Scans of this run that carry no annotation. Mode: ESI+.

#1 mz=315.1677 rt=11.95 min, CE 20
271.176[100%]|167.116[88%]|110.084[33%]|57.033[32%]|296.289[28%]|75.025[26%]|82.994[25%]|269.153[18%]|69.069[17%]|203.141[16%]|272.186[14%]|97.599[6%]|113.693[6%]|168.382[6%]|238.587[6%]

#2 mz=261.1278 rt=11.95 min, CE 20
261.127[100%]|138.973[22%]|177.335[22%]|186.587[22%]|231.130[22%]|241.864[22%]|254.297[22%]

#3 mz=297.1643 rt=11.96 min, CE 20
297.166[100%]|41.038[24%]|59.047[23%]|149.057[23%]|132.868[19%]|229.122[19%]|195.117[18%]|225.112[17%]|242.123[16%]|139.072[15%]|107.050[14%]|227.104[13%]|134.023[5%]

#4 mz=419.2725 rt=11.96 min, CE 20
419.274[100%]|172.114[70%]|56.964[55%]|204.087[45%]|57.068[32%]|117.070[30%]|41.040[29%]|135.000[26%]|218.031[21%]|123.042[20%]|207.211[20%]|217.027[20%]|302.191[18%]|319.989[15%]|274.124[13%]|116.846[11%]|55.062[7%]|144.830[5%]|164.806[5%]|166.881[5%]|218.254[5%]

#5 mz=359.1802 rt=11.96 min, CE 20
359.181[100%]|245.044[46%]|223.131[45%]|109.027[35%]|212.077[35%]|231.963[34%]|165.091[33%]|183.082[30%]|341.134[28%]|244.139[27%]|256.065[27%]|341.165[27%]|102.001[25%]|81.068[24%]|130.050[24%]|261.107[23%]|285.263[16%]|70.897[7%]|176.105[7%]

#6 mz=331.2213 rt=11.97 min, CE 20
331.223[100%]|69.070[44%]|133.098[38%]|312.326[38%]|188.156[36%]|58.064[28%]|45.034[26%]|234.117[26%]|205.156[26%]|184.889[18%]|248.221[18%]|42.039[16%]|76.074[14%]|179.208[12%]|303.102[6%]

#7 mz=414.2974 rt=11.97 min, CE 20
171.117[100%]|109.063[72%]|133.077[69%]|396.281[66%]|41.040[64%]|149.130[61%]|272.093[61%]|106.986[55%]|155.006[55%]|258.139[49%]|284.096[49%]|240.190[46%]|191.144[45%]|183.117[43%]|337.251[42%]|414.294[42%]|300.156[40%]|165.108[39%]|328.949[33%]|225.160[25%]|218.767[15%]|75.064[13%]|251.119[13%]

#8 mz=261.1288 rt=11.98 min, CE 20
55.053[100%]|71.084[98%]|178.130[87%]|158.973[85%]|148.987[84%]|126.052[65%]|53.938[45%]|212.018[36%]|193.201[16%]

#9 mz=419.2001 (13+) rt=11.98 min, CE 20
422.249[100%]|57.070[74%]|204.086[57%]|155.012[40%]|346.856[28%]|89.059[25%]|55.053[23%]|98.989[22%]|157.011[22%]|119.084[21%]|181.008[19%]|300.121[17%]|267.204[17%]|340.141[17%]|243.131[17%]|305.080[16%]|478.328[16%]|203.177[15%]|421.219[15%]|260.132[13%]|379.168[12%]|151.975[10%]|353.042[10%]|359.223[10%]|385.243[7%]|99.366[4%]|112.490[4%]|220.997[4%]

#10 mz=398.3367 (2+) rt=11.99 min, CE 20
184.072[100%]|57.069[65%]|264.267[64%]|43.055[41%]|319.189[38%]|69.070[37%]|45.033[33%]|61.040[31%]|69.031[30%]|401.143[29%]|110.975[25%]|55.058[25%]|262.251[25%]|371.258[24%]|45.054[23%]|168.044[23%]|189.127[23%]|306.202[22%]|71.084[20%]|345.201[20%]|41.039[19%]|266.272[19%]|300.282[19%]|121.062[18%]|313.245[17%]|105.067[17%]|335.217[16%]|108.052[15%]

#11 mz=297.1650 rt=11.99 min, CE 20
297.163[100%]|45.034[67%]|43.018[38%]|153.126[37%]|217.155[36%]|67.053[32%]|264.064[32%]|95.084[31%]|133.101[30%]|133.064[29%]|174.133[28%]|245.192[26%]|150.963[26%]|55.063[23%]|207.063[22%]|41.043[21%]|115.051[21%]|181.095[18%]|280.125[8%]|41.752[6%]|72.502[6%]|77.114[6%]|190.484[6%]

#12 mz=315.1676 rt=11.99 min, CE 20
55.054[100%]|56.056[94%]|167.117[86%]|106.963[62%]|215.102[57%]|149.103[51%]|138.076[50%]|315.167[48%]|209.114[42%]|170.104[39%]|255.157[36%]|67.059[33%]|146.098[33%]|279.230[24%]|219.133[21%]|167.759[18%]|96.077[10%]|88.608[9%]|112.383[9%]|173.924[9%]|206.513[9%]|209.474[9%]|295.456[9%]|308.594[9%]

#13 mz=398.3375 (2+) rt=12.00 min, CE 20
184.071[100%]|45.033[85%]|264.268[67%]|57.069[61%]|73.028[34%]|122.067[33%]|180.140[32%]|86.097[32%]|396.238[32%]|105.068[29%]|272.153[28%]|104.105[28%]|124.997[28%]|134.095[25%]|60.081[25%]|61.038[25%]|56.048[25%]|161.127[25%]|221.084[25%]|111.008[24%]|43.054[22%]|93.069[22%]|364.194[21%]|266.247[20%]|478.344[20%]|223.094[20%]|71.086[19%]|120.078[19%]

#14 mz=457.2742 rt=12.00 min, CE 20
43.054[100%]|413.310[92%]|269.223[74%]|271.152[74%]|132.959[71%]|99.081[69%]|70.073[68%]|427.326[68%]|208.118[66%]|418.325[66%]|163.146[60%]|360.150[51%]|183.164[49%]|361.265[49%]|287.249[45%]|291.229[43%]|263.125[42%]|305.079[42%]|441.363[35%]|147.110[34%]|326.131[32%]|47.053[14%]|53.011[14%]|97.863[14%]|226.792[14%]|253.293[14%]|390.738[14%]|448.722[14%]

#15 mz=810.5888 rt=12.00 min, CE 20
184.071[100%]|810.593[20%]|185.075[15%]|146.980[4%]|124.997[4%]|264.264[4%]|395.327[3%]|568.506[3%]|808.496[3%]|808.567[3%]|86.097[3%]|186.083[3%]|579.305[3%]|139.117[3%]|375.184[3%]|808.615[2%]|626.585[2%]|184.886[2%]|524.364[2%]|605.539[2%]|749.499[2%]|778.475[2%]|486.273[2%]|487.325[2%]|629.542[2%]|348.074[1%]|378.464[1%]|628.586[1%]

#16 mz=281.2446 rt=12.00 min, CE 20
198.063[100%]|57.070[93%]|56.942[91%]|135.944[80%]|73.029[79%]|247.238[79%]|255.107[77%]|111.056[70%]|167.116[61%]|199.025[61%]|237.193[59%]|118.941[55%]|240.263[54%]|55.053[32%]

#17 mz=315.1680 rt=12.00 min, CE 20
167.114[100%]|272.182[85%]|129.068[81%]|45.032[71%]|315.164[67%]|62.059[54%]|271.176[52%]|166.110[51%]|253.133[51%]|270.275[46%]|61.039[44%]|254.149[43%]|186.091[38%]|134.960[12%]|40.944[9%]|173.191[9%]|200.518[9%]|207.382[9%]

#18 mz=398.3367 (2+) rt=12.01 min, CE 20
45.033[100%]|184.072[72%]|43.054[44%]|264.268[32%]|180.116[27%]|124.999[27%]|41.039[26%]|185.072[23%]|478.324[22%]|224.168[20%]|304.897[20%]|295.191[19%]|73.027[18%]|57.069[17%]|89.060[16%]|109.104[16%]|318.164[16%]|53.038[16%]|262.250[16%]|61.038[16%]|72.082[15%]|71.094[14%]|180.140[12%]|195.081[12%]|209.030[12%]|67.053[11%]|155.083[11%]|165.089[11%]

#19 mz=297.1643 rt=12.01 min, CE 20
297.162[100%]|72.081[50%]|183.115[40%]|218.086[40%]|237.149[40%]|91.053[35%]|56.964[34%]|217.084[27%]|61.965[9%]

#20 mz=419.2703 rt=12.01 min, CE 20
419.273[100%]|57.069[95%]|264.230[47%]|217.031[43%]|105.070[40%]|357.117[40%]|67.053[37%]|57.076[37%]|204.087[35%]|384.287[34%]|361.043[32%]|61.038[30%]|184.072[30%]|98.981[23%]|359.215[23%]|300.897[20%]|366.088[20%]|311.289[18%]|108.042[9%]|322.057[8%]|335.300[8%]|351.204[8%]

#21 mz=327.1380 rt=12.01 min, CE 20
327.138[100%]|45.034[75%]|59.047[58%]|84.044[54%]|234.151[50%]|229.156[48%]|119.057[45%]|165.163[44%]|183.098[42%]|298.125[40%]|240.139[39%]|93.070[31%]|301.213[25%]|57.581[13%]|281.218[13%]|80.112[8%]|99.496[8%]|124.290[8%]|135.183[8%]|148.231[8%]|172.455[8%]|324.159[8%]

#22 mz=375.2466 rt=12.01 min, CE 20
375.248[100%]|57.070[23%]|249.105[21%]|98.985[19%]|44.978[19%]|55.052[19%]|71.086[17%]|41.038[17%]|216.047[15%]|305.248[11%]|148.002[11%]|183.080[9%]|248.130[9%]

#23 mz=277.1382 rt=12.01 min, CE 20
55.017[100%]|201.588[100%]|41.049[81%]|176.113[62%]|120.079[60%]|150.061[59%]|57.071[51%]|190.096[51%]|149.021[50%]|158.973[50%]|43.892[13%]|123.721[13%]|174.044[13%]|177.072[13%]|208.840[13%]

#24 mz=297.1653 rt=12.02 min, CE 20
297.166[100%]|67.076[22%]|119.083[21%]|57.069[21%]|61.041[20%]|173.130[18%]|45.033[17%]|70.064[16%]|109.028[15%]|203.139[15%]|97.968[15%]|230.923[12%]|128.063[11%]|55.018[4%]|240.100[4%]|133.178[3%]|199.136[3%]

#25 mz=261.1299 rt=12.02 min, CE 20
261.130[100%]|71.047[97%]|57.070[79%]|203.144[59%]|243.065[59%]|43.017[41%]|81.070[41%]|203.971[37%]|55.649[12%]|102.771[12%]|106.510[12%]|107.372[12%]|117.131[12%]|189.553[12%]|258.505[12%]

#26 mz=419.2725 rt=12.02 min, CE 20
419.273[100%]|43.053[70%]|71.073[55%]|217.016[54%]|217.029[49%]|55.054[42%]|227.985[38%]|264.259[34%]|340.149[32%]|199.019[31%]|245.047[30%]|243.131[29%]|327.145[27%]|258.960[22%]|170.016[20%]|133.097[18%]|391.795[11%]|63.974[9%]|107.970[9%]|138.833[9%]|172.798[9%]|201.186[9%]|319.018[9%]|390.297[9%]

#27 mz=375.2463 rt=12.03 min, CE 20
375.246[100%]|163.071[14%]|215.180[11%]|42.028[11%]|41.038[10%]|148.004[10%]|185.862[10%]|341.208[8%]|155.007[8%]|284.088[8%]|312.324[8%]|356.265[8%]|252.985[7%]|139.137[6%]|202.072[5%]|284.261[5%]|45.052[4%]|230.018[2%]|238.296[2%]|353.304[2%]

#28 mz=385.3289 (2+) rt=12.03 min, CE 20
264.263[100%]|583.176[98%]|81.045[55%]|96.089[51%]|184.069[49%]|215.183[48%]|124.997[45%]|209.115[45%]|324.337[42%]|71.073[41%]|262.254[40%]|109.100[39%]|200.022[35%]|480.299[33%]|43.018[28%]|212.197[19%]|362.108[12%]|48.463[10%]|48.997[10%]|49.866[10%]|52.426[10%]|53.534[10%]|117.386[10%]|194.703[10%]|376.955[10%]|399.724[10%]

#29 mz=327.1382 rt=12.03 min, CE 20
45.033[100%]|310.227[96%]|141.090[80%]|327.138[79%]|204.360[76%]|253.063[71%]|208.066[64%]|135.042[56%]|206.107[49%]|155.079[47%]|44.048[44%]|212.127[44%]|275.197[43%]|161.118[39%]|45.119[30%]|49.802[13%]|55.566[13%]|60.793[13%]|83.940[13%]|133.028[13%]|163.875[13%]|173.464[13%]|178.955[13%]|187.116[13%]

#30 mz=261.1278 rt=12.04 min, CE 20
205.050[100%]|261.128[100%]|56.941[92%]|118.062[82%]|214.087[80%]|129.071[78%]|220.885[78%]|53.039[74%]|115.053[68%]|148.988[68%]|203.150[56%]|164.201[18%]|183.227[18%]

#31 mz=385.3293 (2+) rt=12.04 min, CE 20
184.072[100%]|42.974[92%]|55.053[82%]|61.085[75%]|327.185[72%]|264.259[70%]|57.071[64%]|105.069[55%]|53.002[54%]|165.125[52%]|185.074[48%]|256.010[46%]|213.163[45%]|164.032[43%]|199.096[41%]|285.155[39%]|198.906[33%]|251.261[33%]|267.012[31%]|63.319[10%]|125.615[10%]|165.153[10%]|265.030[10%]|366.315[10%]|621.919[10%]|717.815[10%]

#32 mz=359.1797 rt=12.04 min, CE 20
359.178[100%]|56.050[70%]|237.040[60%]|329.204[51%]|51.939[49%]|137.024[46%]|271.129[45%]|255.140[44%]|99.024[42%]|301.146[38%]|305.207[38%]|341.163[38%]|303.039[37%]|143.084[35%]|141.017[33%]|88.040[32%]|279.019[29%]|118.029[26%]|118.004[10%]

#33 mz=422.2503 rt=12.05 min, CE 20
71.085[100%]|422.247[70%]|55.052[58%]|59.074[55%]|137.049[46%]|227.173[43%]|172.108[42%]|198.986[42%]|204.088[42%]|292.997[42%]|310.162[40%]|116.052[39%]|107.082[37%]|335.170[32%]|46.995[25%]|217.011[24%]|324.154[22%]|237.132[16%]|326.198[16%]|158.939[10%]|298.951[10%]|395.031[10%]|417.374[10%]

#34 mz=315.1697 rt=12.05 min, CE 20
121.065[100%]|167.118[92%]|181.100[88%]|152.104[83%]|260.148[80%]|275.205[80%]|45.033[76%]|275.946[76%]|162.129[75%]|165.069[73%]|162.073[69%]|168.120[69%]|297.155[68%]|138.076[64%]|97.064[61%]|315.169[59%]|105.068[53%]|207.174[51%]|243.149[51%]|184.062[46%]|187.109[42%]|67.055[41%]

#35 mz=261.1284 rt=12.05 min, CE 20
159.969[100%]|134.059[97%]|261.128[83%]|44.985[25%]|73.884[25%]|125.090[25%]

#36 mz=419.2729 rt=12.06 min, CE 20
419.274[100%]|224.095[22%]|57.070[20%]|85.100[19%]|411.089[19%]|55.053[17%]|137.153[16%]|43.017[15%]|170.934[15%]|381.160[15%]|217.031[14%]|122.972[14%]|246.964[14%]|279.059[13%]|345.198[13%]|163.003[12%]|303.210[7%]|401.226[6%]|123.114[5%]|260.044[4%]|283.347[4%]|395.112[4%]|406.103[4%]|412.865[4%]

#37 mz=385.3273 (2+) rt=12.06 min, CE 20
184.072[100%]|99.046[70%]|56.057[62%]|207.042[50%]|161.092[47%]|134.070[43%]|236.234[39%]|192.045[37%]|224.148[37%]|264.263[31%]|387.186[29%]|211.145[25%]|307.121[25%]|40.365[9%]|266.753[9%]|720.690[9%]|87.129[8%]|87.852[8%]|208.306[8%]|249.327[8%]|280.631[8%]|311.444[8%]|316.893[8%]|331.644[8%]|357.346[8%]|618.287[8%]|625.746[8%]|711.437[8%]

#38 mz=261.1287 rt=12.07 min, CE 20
261.130[100%]|104.059[54%]|56.944[53%]|171.079[50%]|51.939[38%]|46.899[12%]|53.240[12%]|54.902[12%]|121.516[12%]|156.684[12%]|214.964[12%]|258.975[12%]

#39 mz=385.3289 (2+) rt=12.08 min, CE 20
184.072[100%]|264.267[81%]|95.092[79%]|57.069[64%]|209.116[64%]|236.234[63%]|387.273[63%]|71.106[60%]|135.120[60%]|51.022[59%]|140.032[56%]|369.316[46%]|157.099[41%]|251.142[37%]|369.243[34%]|197.701[13%]|241.644[13%]|277.690[13%]|293.019[13%]|330.140[13%]|383.754[13%]|463.193[13%]|472.221[13%]|542.872[13%]|677.476[13%]|714.501[13%]|735.951[13%]

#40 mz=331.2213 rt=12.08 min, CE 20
160.910[100%]|59.068[76%]|191.140[76%]|180.145[71%]|147.043[67%]|133.098[64%]|145.099[62%]|283.207[62%]|60.042[60%]|71.084[60%]|168.923[60%]|117.069[57%]|151.148[55%]|315.191[31%]|43.015[24%]|50.228[16%]|59.575[16%]|80.711[16%]|148.281[16%]|257.516[16%]|259.862[16%]

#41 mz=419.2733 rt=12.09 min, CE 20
419.269[100%]|44.048[71%]|137.097[54%]|135.116[52%]|143.046[46%]|199.018[45%]|275.200[44%]|382.162[35%]|221.135[29%]|217.029[27%]|262.251[23%]|209.012[22%]|263.154[17%]|114.984[14%]|142.040[10%]|267.703[10%]|277.942[10%]

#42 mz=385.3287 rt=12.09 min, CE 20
264.266[100%]|106.065[39%]|227.128[36%]|184.073[36%]|340.360[34%]|160.059[32%]|141.070[30%]|199.019[28%]|209.105[27%]|255.188[27%]|307.124[25%]|163.150[23%]|187.996[23%]|281.153[23%]|199.141[22%]|280.959[21%]|185.083[20%]|250.249[20%]|124.996[19%]|149.059[19%]|57.071[18%]|340.386[8%]|93.888[6%]|235.157[6%]|245.741[6%]

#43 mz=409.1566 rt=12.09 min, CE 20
57.069[100%]|184.072[72%]|43.023[70%]|67.055[56%]|124.999[51%]|123.070[50%]|166.062[48%]|55.054[45%]|193.197[44%]|249.056[41%]|258.192[41%]|329.115[41%]|264.265[40%]|375.248[40%]|239.165[37%]|250.179[36%]|166.077[10%]|79.996[9%]|119.020[9%]

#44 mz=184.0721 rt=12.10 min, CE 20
156.090[100%]|40.038[20%]|101.922[20%]|155.095[20%]

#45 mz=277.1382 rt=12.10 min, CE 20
67.054[100%]|131.047[88%]|186.091[87%]|149.021[83%]|155.069[82%]|57.070[72%]|133.087[70%]|219.042[67%]|40.961[60%]|195.992[50%]|59.598[35%]|115.073[23%]|150.153[15%]|184.199[15%]|209.706[15%]|230.118[15%]|260.348[15%]|265.568[15%]|270.772[15%]|271.745[15%]

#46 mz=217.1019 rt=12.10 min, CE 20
43.054[100%]|55.933[95%]|171.013[78%]|44.349[16%]|117.317[16%]

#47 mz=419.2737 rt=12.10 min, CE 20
419.272[100%]|55.017[29%]|95.084[26%]|199.019[22%]|197.092[22%]|175.966[20%]|363.074[19%]|244.132[17%]|105.068[15%]|69.068[14%]|245.158[14%]|217.196[13%]|178.906[11%]|311.308[11%]|268.220[7%]|335.225[4%]|383.009[4%]

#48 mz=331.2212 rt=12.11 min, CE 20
99.078[100%]|55.064[81%]|57.069[66%]|331.221[61%]|92.057[60%]|107.084[60%]|137.097[57%]|313.174[55%]|43.055[53%]|285.220[53%]|55.017[34%]|103.880[12%]

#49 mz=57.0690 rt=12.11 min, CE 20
49.068[100%]

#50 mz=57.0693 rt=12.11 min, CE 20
43.825[100%]|51.802[100%]

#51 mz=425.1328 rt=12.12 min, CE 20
301.179[100%]|210.045[84%]|260.092[70%]|264.269[66%]|137.096[60%]|40.963[59%]|178.972[59%]|205.122[59%]|131.050[58%]|121.101[53%]|358.175[52%]|325.243[49%]|425.132[47%]|165.092[44%]|61.040[40%]|271.153[34%]|154.123[30%]|203.138[22%]|313.108[18%]|93.990[12%]|341.853[12%]

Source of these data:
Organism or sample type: Homo sapiens
Mass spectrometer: Bruker TIMS tof MS
Study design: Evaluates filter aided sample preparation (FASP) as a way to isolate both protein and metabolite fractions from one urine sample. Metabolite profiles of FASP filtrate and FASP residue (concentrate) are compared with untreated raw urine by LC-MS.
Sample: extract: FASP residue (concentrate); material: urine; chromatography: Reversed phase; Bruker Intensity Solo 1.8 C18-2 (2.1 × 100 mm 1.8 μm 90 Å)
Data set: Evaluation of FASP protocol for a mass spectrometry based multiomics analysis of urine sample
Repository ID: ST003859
